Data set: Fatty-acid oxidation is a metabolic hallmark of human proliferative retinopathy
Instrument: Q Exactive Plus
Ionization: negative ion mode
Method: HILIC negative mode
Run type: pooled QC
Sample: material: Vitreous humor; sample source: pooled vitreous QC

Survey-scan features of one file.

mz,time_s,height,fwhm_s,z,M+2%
118.051,206,2.4e6,1,-,-
127.051,207,2.2e6,2,-,-
118.051,208,3.8e6,1,-,-
127.051,208,3.2e6,2,-,-
309.068,209,4.8e6,7,1,-
146.065,209,2.4e6,7,-,-
391.072,210,3.5e6,7,-,-
127.051,210,3.4e6,2,1,-
473.075,210,2.3e6,7,1,-
145.062,210,4.8e7,7,-,-
227.065,210,2.4e7,7,1,1
118.051,211,7.3e6,6,1,-
200.054,212,4.3e6,7,-,-
141.012,212,3.4e6,8,-,-
124.007,214,5.0e6,3,-,-
230.013,214,3.0e6,9,1,3
117.056,215,5.0e6,1,-,-
124.007,215,5.0e6,3,-,-
141.012,215,3.4e6,7,-,-
180.067,216,4.4e6,6,1,-
117.056,218,5.4e6,4,1,-
141.012,219,3.2e6,9,-,-
173.105,219,2.8e6,9,1,-
103.040,222,3.9e6,4,-,-
141.012,224,2.7e6,8,-,-
103.040,226,1.2e7,4,-,-
141.012,226,2.9e6,9,-,-
99.006,227,2.4e6,7,-,-
207.070,227,2.2e7,104,-,-
285.101,227,4.4e6,48,-,-
511.328,227,3.3e6,21,1,-
193.054,228,1.0e7,103,-,-
407.281,228,2.4e6,41,1,-
104.035,229,3.3e6,2,-,-
154.062,229,6.2e6,6,-,-
104.035,230,6.6e6,2,1,-
89.024,231,1.9e7,2,-,-
103.040,231,2.0e7,5,-,-
104.035,231,7.1e6,3,1,-
89.024,232,4.2e7,1,-,-
